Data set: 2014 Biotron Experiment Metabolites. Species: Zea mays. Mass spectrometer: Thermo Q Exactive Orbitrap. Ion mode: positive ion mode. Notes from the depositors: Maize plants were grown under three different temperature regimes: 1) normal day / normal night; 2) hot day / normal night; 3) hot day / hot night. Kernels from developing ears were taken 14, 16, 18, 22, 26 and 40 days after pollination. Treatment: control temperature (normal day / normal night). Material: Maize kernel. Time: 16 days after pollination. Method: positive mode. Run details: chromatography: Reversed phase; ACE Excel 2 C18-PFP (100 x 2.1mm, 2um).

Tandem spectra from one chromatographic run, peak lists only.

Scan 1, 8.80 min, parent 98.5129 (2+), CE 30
| m/z | rel. int. |
|---|---|
| 57.0456 | 100 |
| 56.9656 | 30 |
| 87.0049 | 14 |
| 116.9949 | 12 |
| 113.9643 | 4 |
| 88.0240 | 4 |
| 58.0297 | 4 |
| 76.5159 | 3 |
| 131.9746 | 3 |
| 71.0499 | 2 |
| 180.4531 | 2 |
| 81.0704 | 2 |

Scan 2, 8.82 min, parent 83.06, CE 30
| m/z | rel. int. |
|---|---|
| 83.0615 | 100 |
| 58.8848 | 46 |

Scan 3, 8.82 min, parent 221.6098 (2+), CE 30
| m/z | rel. int. |
|---|---|
| 90.9777 | 100 |
| 210.1015 | 33 |
| 201.0973 | 25 |
| 198.9785 | 14 |
| 157.9740 | 14 |
| 129.9790 | 11 |
| 158.0589 | 9 |
| 192.0907 | 9 |
| 255.7987 | 8 |
| 192.5937 | 7 |
| 319.0575 | 7 |

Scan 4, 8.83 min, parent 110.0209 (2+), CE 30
| m/z | rel. int. |
|---|---|
| 87.0048 | 100 |
| 96.0100 | 29 |
| 113.9642 | 26 |
| 131.9745 | 15 |
| 85.5211 | 7 |
| 98.5126 | 6 |
| 76.5159 | 5 |
| 87.5061 | 5 |
| 97.0101 | 3 |
| 77.9992 | 3 |
| 56.9658 | 3 |
| 88.0239 | 3 |
| 72.9378 | 3 |
| 86.5063 | 3 |
| 88.0055 | 3 |
| 96.5109 | 3 |
| 79.0187 | 2 |

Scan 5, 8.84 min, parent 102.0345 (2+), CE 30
| m/z | rel. int. |
|---|---|
| 56.9658 | 100 |
| 88.0239 | 56 |
| 67.5107 | 36 |
| 76.5159 | 36 |
| 79.0186 | 35 |
| 60.0452 | 35 |
| 58.5055 | 11 |
| 59.0615 | 9 |
| 85.5211 | 7 |
| 97.0292 | 6 |
| 61.0406 | 6 |
| 70.0134 | 2 |
| 99.5316 | 2 |

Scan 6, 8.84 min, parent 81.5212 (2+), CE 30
| m/z | rel. int. |
|---|---|
| 56.9657 | 100 |
| 73.8942 | 27 |
| 143.1446 | 24 |
| 70.5645 | 23 |
| 161.9981 | 23 |
| 87.5521 | 22 |

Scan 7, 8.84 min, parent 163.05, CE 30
| m/z | rel. int. |
|---|---|
| 139.9827 | 100 |
| 116.9667 | 37 |
| 140.0301 | 33 |
| 163.0463 | 23 |
| 118.0353 | 10 |
| 100.0250 | 9 |
| 80.9459 | 9 |
| 140.9820 | 7 |
| 84.9603 | 6 |
| 57.0707 | 5 |
| 131.0496 | 4 |
| 89.0604 | 4 |
| 138.9861 | 4 |
| 98.9565 | 4 |
| 117.9661 | 3 |

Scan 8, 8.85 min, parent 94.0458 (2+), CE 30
| m/z | rel. int. |
|---|---|
| 71.0299 | 100 |
| 80.0352 | 61 |
| 71.5306 | 14 |
| 59.5221 | 14 |
| 68.5273 | 10 |
| 80.5358 | 9 |
| 72.0288 | 9 |
| 81.0338 | 7 |
| 82.5378 | 6 |
| 100.0251 | 3 |
| 89.0404 | 3 |
| 118.0356 | 3 |
| 62.0248 | 3 |
| 91.5432 | 2 |

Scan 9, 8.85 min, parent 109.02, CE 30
| m/z | rel. int. |
|---|---|
| 87.0049 | 100 |
| 96.0102 | 26 |
| 86.0072 | 8 |
| 77.9995 | 3 |
| 95.0125 | 2 |
| 72.9378 | 2 |

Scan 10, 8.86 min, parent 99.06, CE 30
| m/z | rel. int. |
|---|---|
| 57.0457 | 100 |
| 56.9658 | 19 |
| 87.0048 | 9 |
| 58.0298 | 5 |
| 50.8984 | 3 |

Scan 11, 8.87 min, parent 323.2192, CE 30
| m/z | rel. int. |
|---|---|
| 323.2193 | 100 |
| 55.0002 | 2 |

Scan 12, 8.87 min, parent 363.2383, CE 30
| m/z | rel. int. |
|---|---|
| 109.0657 | 100 |
| 291.1971 | 90 |
| 123.0806 | 58 |
| 95.0858 | 44 |
| 253.0152 | 44 |
| 158.9649 | 41 |
| 192.9715 | 41 |
| 75.0698 | 38 |

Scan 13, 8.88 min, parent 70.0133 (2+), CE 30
| m/z | rel. int. |
|---|---|
| 60.1935 | 100 |
| 74.6610 | 94 |
| 75.8847 | 88 |
| 61.1641 | 87 |

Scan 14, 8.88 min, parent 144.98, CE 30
| m/z | rel. int. |
|---|---|
| 122.0195 | 100 |
| 121.9665 | 25 |
| 97.0083 | 7 |
| 84.9605 | 6 |
| 62.9299 | 5 |
| 72.0816 | 4 |
| 90.0203 | 4 |
| 81.0150 | 3 |

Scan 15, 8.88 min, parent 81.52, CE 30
| m/z | rel. int. |
|---|---|
| 56.9657 | 100 |
| 76.5159 | 36 |
| 67.5107 | 22 |
| 56.4643 | 17 |
| 54.6385 | 16 |
| 71.0301 | 15 |
| 75.9248 | 15 |
| 54.3501 | 14 |

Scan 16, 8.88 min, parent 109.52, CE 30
| m/z | rel. int. |
|---|---|
| 87.0047 | 100 |
| 96.0100 | 27 |
| 77.9991 | 4 |
| 86.0070 | 4 |
| 72.9377 | 2 |

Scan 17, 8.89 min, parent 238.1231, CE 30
| m/z | rel. int. |
|---|---|
| 238.1225 | 100 |
| 194.0958 | 6 |
| 172.9520 | 6 |
| 190.9888 | 4 |
| 233.0674 | 4 |
| 61.9634 | 3 |
| 126.9712 | 3 |
| 173.9788 | 3 |
| 218.8624 | 3 |
| 71.0079 | 3 |

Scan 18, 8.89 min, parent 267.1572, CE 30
| m/z | rel. int. |
|---|---|
| 267.1566 | 100 |
| 120.0812 | 16 |
| 136.0620 | 12 |
| 220.9076 | 10 |
| 238.9158 | 8 |
| 208.7570 | 8 |
| 115.8750 | 8 |

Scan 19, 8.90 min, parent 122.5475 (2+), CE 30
| m/z | rel. int. |
|---|---|
| 88.0239 | 100 |
| 79.0185 | 65 |
| 56.9657 | 37 |
| 67.5106 | 16 |
| 76.5159 | 15 |
| 97.0291 | 11 |
| 70.0133 | 5 |
| 58.5053 | 5 |
| 88.5256 | 5 |
| 99.5315 | 4 |
| 90.5264 | 4 |
| 79.5205 | 3 |

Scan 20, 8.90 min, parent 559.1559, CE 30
| m/z | rel. int. |
|---|---|
| 162.0554 | 100 |
| 190.0506 | 31 |
| 208.0606 | 15 |
| 109.0288 | 8 |
| 163.0584 | 5 |

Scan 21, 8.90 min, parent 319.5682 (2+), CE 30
| m/z | rel. int. |
|---|---|
| 282.0284 | 100 |
| 162.0553 | 83 |
| 130.0651 | 82 |
| 453.0570 | 24 |
| 283.0344 | 21 |
| 264.0197 | 20 |
| 85.0289 | 18 |
| 109.0288 | 13 |
| 69.0343 | 13 |
| 208.0594 | 12 |
| 248.5453 | 12 |
| 263.3172 | 12 |
| 127.8723 | 11 |
| 97.0295 | 11 |
| 66.7943 | 11 |
| 227.7010 | 11 |

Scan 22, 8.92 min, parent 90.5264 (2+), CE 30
| m/z | rel. int. |
|---|---|
| 56.9658 | 100 |
| 76.5161 | 54 |
| 85.5213 | 15 |
| 67.5106 | 14 |
| 88.0242 | 8 |
| 70.3471 | 7 |
| 115.6899 | 7 |
| 50.7909 | 7 |

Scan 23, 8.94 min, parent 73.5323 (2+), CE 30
| m/z | rel. int. |
|---|---|
| 56.0504 | 100 |
| 57.0343 | 80 |
| 56.0584 | 76 |
| 57.0705 | 20 |
| 58.0616 | 12 |
| 132.7174 | 11 |
| 51.7154 | 8 |
| 59.4144 | 7 |

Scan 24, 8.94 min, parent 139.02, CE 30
| m/z | rel. int. |
|---|---|
| 98.9846 | 100 |
| 74.0971 | 70 |
| 56.9656 | 67 |
| 116.9665 | 16 |
| 114.0890 | 12 |
| 116.9953 | 5 |
| 99.0556 | 4 |
| 97.9917 | 3 |
| 115.9704 | 2 |
| 116.0019 | 2 |

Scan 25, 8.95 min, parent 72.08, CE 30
| m/z | rel. int. |
|---|---|
| 72.0816 | 100 |
| 55.0552 | 67 |
| 57.0582 | 24 |
| 56.0504 | 2 |
| 53.0396 | 2 |
| 56.0584 | 1 |

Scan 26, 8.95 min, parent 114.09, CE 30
| m/z | rel. int. |
|---|---|
| 71.0298 | 100 |
| 80.0351 | 44 |
| 114.0919 | 18 |
| 62.0245 | 4 |
| 91.0018 | 3 |
| 100.0249 | 3 |
| 96.0814 | 2 |
| 83.0385 | 2 |
| 69.0706 | 2 |

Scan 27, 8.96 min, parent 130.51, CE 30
| m/z | rel. int. |
|---|---|
| 87.0047 | 100 |
| 97.0101 | 28 |
| 96.0100 | 22 |
| 88.0239 | 22 |
| 88.0048 | 19 |
| 97.0290 | 14 |
| 113.9642 | 11 |
| 56.9657 | 5 |
| 77.9991 | 4 |
| 60.0452 | 4 |
| 106.0151 | 3 |
| 86.0069 | 3 |
| 115.9644 | 3 |
| 79.0185 | 3 |

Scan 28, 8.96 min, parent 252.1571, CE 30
| m/z | rel. int. |
|---|---|
| 252.1561 | 100 |
| 80.9484 | 12 |
| 155.9753 | 11 |
| 205.9262 | 10 |
| 164.9052 | 9 |
| 218.9299 | 9 |
| 195.1938 | 8 |

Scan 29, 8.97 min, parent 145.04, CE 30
| m/z | rel. int. |
|---|---|
| 122.0197 | 100 |
| 121.9667 | 24 |
| 72.0817 | 8 |
| 97.0084 | 6 |
| 84.9606 | 5 |
| 90.0204 | 5 |
| 62.9300 | 4 |
| 81.0152 | 3 |
| 112.1125 | 2 |

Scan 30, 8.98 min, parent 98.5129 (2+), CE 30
| m/z | rel. int. |
|---|---|
| 57.0458 | 100 |
| 56.9658 | 28 |
| 87.0049 | 10 |
| 116.9952 | 9 |
| 58.0297 | 3 |
| 131.9743 | 3 |
| 76.5161 | 3 |
| 96.0102 | 3 |
| 71.0501 | 2 |
| 72.0452 | 2 |
| 113.9645 | 2 |

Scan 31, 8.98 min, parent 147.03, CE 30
| m/z | rel. int. |
|---|---|
| 124.0154 | 100 |
| 142.0261 | 33 |
| 123.9650 | 18 |
| 72.0817 | 18 |
| 147.0314 | 7 |
| 122.0198 | 7 |
| 97.0086 | 5 |
| 112.1127 | 5 |
| 64.9283 | 4 |
| 129.1392 | 3 |
| 125.0189 | 2 |

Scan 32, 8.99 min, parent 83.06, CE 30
| m/z | rel. int. |
|---|---|
| 83.0612 | 100 |
| 64.4689 | 43 |
| 53.7191 | 42 |
| 80.2214 | 41 |

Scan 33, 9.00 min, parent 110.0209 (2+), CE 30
| m/z | rel. int. |
|---|---|
| 87.0048 | 100 |
| 96.0101 | 31 |
| 113.9642 | 27 |
| 131.9746 | 20 |
| 87.5065 | 7 |
| 98.5128 | 6 |
| 76.5160 | 6 |
| 85.5210 | 5 |
| 97.0102 | 4 |
| 88.0239 | 4 |
| 72.9377 | 3 |
| 86.5062 | 3 |
| 77.9995 | 3 |
| 96.5112 | 3 |
| 97.0291 | 2 |
| 56.9656 | 2 |
| 66.4916 | 2 |

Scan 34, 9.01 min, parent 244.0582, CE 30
| m/z | rel. int. |
|---|---|
| 244.0585 | 100 |
| 125.0964 | 38 |
| 97.1022 | 33 |
| 159.0088 | 30 |
| 78.9787 | 17 |
| 73.0369 | 16 |
| 64.0297 | 15 |
| 63.9152 | 15 |

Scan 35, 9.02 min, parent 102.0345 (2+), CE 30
| m/z | rel. int. |
|---|---|
| 56.9658 | 100 |
| 88.0239 | 62 |
| 60.0452 | 54 |
| 67.5106 | 47 |
| 76.5159 | 39 |
| 79.0186 | 33 |
| 59.0613 | 13 |
| 85.5211 | 11 |
| 58.5054 | 10 |
| 61.0406 | 8 |
| 97.0291 | 6 |

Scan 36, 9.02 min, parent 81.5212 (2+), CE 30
| m/z | rel. int. |
|---|---|
| 56.9658 | 100 |
| 95.1291 | 24 |

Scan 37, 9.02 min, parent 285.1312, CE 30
| m/z | rel. int. |
|---|---|
| 244.0585 | 100 |
| 285.1308 | 52 |
| 54.0806 | 15 |
| 154.8708 | 13 |

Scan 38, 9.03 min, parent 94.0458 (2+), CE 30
| m/z | rel. int. |
|---|---|
| 71.0298 | 100 |
| 80.0350 | 62 |
| 71.5304 | 13 |
| 59.5220 | 12 |
| 68.5271 | 11 |
| 80.5357 | 10 |
| 72.0286 | 10 |
| 81.0336 | 8 |
| 82.5377 | 7 |
| 100.0248 | 4 |
| 91.5428 | 3 |
| 118.0354 | 3 |
| 50.5166 | 3 |
| 62.0243 | 2 |

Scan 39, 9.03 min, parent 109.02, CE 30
| m/z | rel. int. |
|---|---|
| 87.0046 | 100 |
| 96.0099 | 30 |
| 86.0069 | 8 |
| 77.9992 | 4 |
| 95.0124 | 2 |

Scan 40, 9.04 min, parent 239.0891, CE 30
| m/z | rel. int. |
|---|---|
| 239.0891 | 100 |
| 120.0525 | 1 |
| 86.9294 | 1 |

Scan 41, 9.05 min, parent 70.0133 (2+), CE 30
| m/z | rel. int. |
|---|---|
| 90.8698 | 100 |
| 71.9750 | 81 |
| 135.9018 | 79 |
| 118.6134 | 78 |
| 93.7992 | 76 |

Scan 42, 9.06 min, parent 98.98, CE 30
| m/z | rel. int. |
|---|---|
| 57.0457 | 100 |
| 56.9658 | 20 |
| 88.0239 | 3 |
| 87.0050 | 3 |
| 91.0496 | 3 |

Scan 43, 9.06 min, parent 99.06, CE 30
| m/z | rel. int. |
|---|---|
| 57.0457 | 100 |
| 56.9658 | 15 |
| 87.0048 | 7 |
| 83.0134 | 4 |
| 55.0551 | 4 |

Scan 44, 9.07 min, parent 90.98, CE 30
| m/z | rel. int. |
|---|---|
| 56.9656 | 100 |
| 76.5159 | 41 |
| 67.5106 | 34 |
| 52.5344 | 8 |
| 60.2507 | 8 |

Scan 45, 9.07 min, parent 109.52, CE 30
| m/z | rel. int. |
|---|---|
| 87.0047 | 100 |
| 96.0100 | 27 |
| 86.0069 | 4 |
| 77.9991 | 3 |
| 72.9378 | 3 |

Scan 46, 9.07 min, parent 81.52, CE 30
| m/z | rel. int. |
|---|---|
| 76.5156 | 100 |
| 56.9657 | 99 |
| 67.5106 | 66 |
| 68.6762 | 44 |
| 78.6597 | 44 |
| 68.7645 | 41 |
| 68.3889 | 41 |
| 72.8848 | 39 |

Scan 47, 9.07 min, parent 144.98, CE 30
| m/z | rel. int. |
|---|---|
| 122.0195 | 100 |
| 121.9664 | 26 |
| 97.0082 | 7 |
| 90.0202 | 7 |
| 84.9604 | 6 |
| 62.9299 | 5 |
| 81.0150 | 4 |
| 72.0815 | 4 |

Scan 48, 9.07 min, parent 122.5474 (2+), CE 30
| m/z | rel. int. |
|---|---|
| 88.0240 | 100 |
| 79.0187 | 64 |
| 56.9658 | 36 |
| 76.5160 | 15 |
| 67.5107 | 15 |
| 97.0292 | 11 |
| 70.0134 | 6 |
| 58.5055 | 5 |
| 88.5259 | 5 |
| 99.5317 | 4 |
| 90.5266 | 3 |
| 79.5206 | 3 |

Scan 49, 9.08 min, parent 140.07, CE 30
| m/z | rel. int. |
|---|---|
| 140.0686 | 100 |
| 98.9848 | 72 |
| 74.0972 | 59 |
| 56.9657 | 17 |
| 116.9666 | 13 |
| 114.0893 | 11 |
| 99.0559 | 3 |
| 116.9949 | 3 |
| 75.1006 | 2 |
| 95.0863 | 2 |
| 97.0292 | 2 |

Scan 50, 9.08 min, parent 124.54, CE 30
| m/z | rel. int. |
|---|---|
| 90.0205 | 100 |
| 81.0152 | 72 |
| 60.9586 | 45 |
| 89.0220 | 15 |
| 99.0256 | 13 |
| 80.0167 | 9 |
| 56.9658 | 6 |
| 79.0188 | 6 |
| 72.0095 | 5 |
| 58.9617 | 5 |
| 88.0241 | 5 |
| 96.0451 | 3 |
| 91.0111 | 3 |
| 84.0454 | 3 |
| 83.0611 | 3 |
| 59.9619 | 2 |

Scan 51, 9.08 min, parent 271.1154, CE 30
| m/z | rel. int. |
|---|---|
| 211.4773 | 100 |
| 197.0779 | 95 |
| 122.7658 | 87 |
| 53.8162 | 87 |
| 80.5414 | 87 |
| 54.4814 | 85 |

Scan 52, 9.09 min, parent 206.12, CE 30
| m/z | rel. int. |
|---|---|
| 141.9780 | 100 |
| 139.9825 | 13 |
| 159.9887 | 6 |
| 164.9941 | 5 |
| 183.0049 | 5 |
| 142.9781 | 5 |
| 84.9601 | 4 |
| 140.9824 | 4 |
| 165.9814 | 3 |
| 60.0105 | 3 |
| 116.9673 | 3 |
| 75.9016 | 3 |

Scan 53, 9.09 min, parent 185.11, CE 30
| m/z | rel. int. |
|---|---|
| 84.9604 | 100 |
| 102.9709 | 29 |
| 143.9970 | 20 |
| 162.0074 | 16 |
| 120.9815 | 14 |
| 117.9804 | 11 |
| 125.9864 | 7 |
| 121.1016 | 6 |
| 101.0713 | 5 |
| 116.9721 | 5 |
| 153.0546 | 5 |
| 132.9672 | 3 |
| 143.0813 | 3 |
| 161.9698 | 3 |
| 107.0857 | 3 |

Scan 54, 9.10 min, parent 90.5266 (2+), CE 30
| m/z | rel. int. |
|---|---|
| 56.9656 | 100 |
| 76.5159 | 93 |
| 67.5105 | 49 |
| 86.3629 | 14 |
| 88.0233 | 14 |
| 82.1126 | 13 |
| 85.5211 | 13 |
| 133.1782 | 13 |
| 172.7758 | 13 |
| 70.9528 | 12 |
| 137.1172 | 12 |
| 52.2624 | 12 |
| 112.6322 | 11 |
| 67.0846 | 10 |

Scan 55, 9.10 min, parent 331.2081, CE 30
| m/z | rel. int. |
|---|---|
| 331.2081 | 100 |
| 327.4132 | 2 |
| 138.3716 | 2 |
| 69.9426 | 2 |
| 153.5469 | 1 |
| 51.3289 | 1 |

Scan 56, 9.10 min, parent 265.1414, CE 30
| m/z | rel. int. |
|---|---|
| 265.1404 | 100 |
| 190.9633 | 85 |
| 172.9519 | 53 |
| 151.9820 | 23 |
| 65.0012 | 20 |

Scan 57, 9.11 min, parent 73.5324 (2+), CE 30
| m/z | rel. int. |
|---|---|
| 56.0505 | 100 |
| 57.0344 | 75 |
| 56.0584 | 67 |
| 57.0707 | 25 |
| 58.0615 | 15 |
| 88.2335 | 7 |
| 122.0617 | 7 |
| 59.9097 | 6 |
| 59.6071 | 6 |
| 112.5823 | 6 |
| 125.0824 | 6 |
| 66.8233 | 6 |
| 60.3528 | 6 |
| 69.2550 | 6 |

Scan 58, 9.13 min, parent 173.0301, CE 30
| m/z | rel. int. |
|---|---|
| 150.0147 | 100 |
| 122.0196 | 40 |
| 148.9772 | 34 |
| 125.9614 | 7 |
| 99.0038 | 6 |
| 132.0040 | 6 |
| 173.0306 | 5 |
| 130.9666 | 5 |
| 149.9402 | 4 |
| 151.0184 | 3 |
| 107.9511 | 3 |
| 149.9794 | 3 |
| 109.1014 | 2 |
| 89.9403 | 2 |

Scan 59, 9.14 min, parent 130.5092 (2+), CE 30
| m/z | rel. int. |
|---|---|
| 87.0048 | 100 |
| 97.0101 | 26 |
| 88.0239 | 23 |
| 96.0101 | 21 |
| 88.0048 | 19 |
| 98.5127 | 17 |
| 76.5160 | 16 |
| 85.5211 | 14 |
| 97.0291 | 13 |
| 99.5127 | 11 |
| 113.9642 | 11 |
| 87.5061 | 5 |
| 86.5062 | 5 |
| 77.9994 | 4 |
| 56.9657 | 4 |
| 86.0070 | 4 |
| 133.9749 | 4 |
| 60.0452 | 3 |
| 106.0153 | 3 |
| 108.5178 | 3 |
| 79.0185 | 3 |
| 115.9646 | 3 |

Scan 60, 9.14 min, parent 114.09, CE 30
| m/z | rel. int. |
|---|---|
| 71.0298 | 100 |
| 80.0350 | 46 |
| 114.0918 | 20 |
| 96.0815 | 3 |
| 62.0245 | 3 |
| 83.0386 | 3 |
| 100.0248 | 2 |
| 91.0018 | 2 |
| 69.0709 | 2 |

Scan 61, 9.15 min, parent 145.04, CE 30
| m/z | rel. int. |
|---|---|
| 122.0196 | 100 |
| 121.9666 | 29 |
| 72.0816 | 7 |
| 97.0084 | 7 |
| 84.9605 | 5 |
| 62.9300 | 4 |
| 90.0203 | 4 |
| 81.0152 | 2 |
| 123.0233 | 2 |
| 112.1124 | 2 |

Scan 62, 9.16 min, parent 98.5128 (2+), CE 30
| m/z | rel. int. |
|---|---|
| 57.0457 | 100 |
| 56.9658 | 19 |
| 116.9955 | 8 |
| 76.5160 | 8 |
| 85.5212 | 4 |
| 87.0049 | 4 |
| 72.0453 | 3 |
| 131.9750 | 2 |
| 58.0297 | 2 |

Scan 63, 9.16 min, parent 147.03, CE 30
| m/z | rel. int. |
|---|---|
| 124.0153 | 100 |
| 142.0260 | 32 |
| 123.9649 | 22 |
| 72.0817 | 18 |
| 147.0314 | 7 |
| 122.0198 | 7 |
| 97.0084 | 4 |
| 112.1126 | 4 |
| 64.9281 | 3 |
| 129.1387 | 3 |
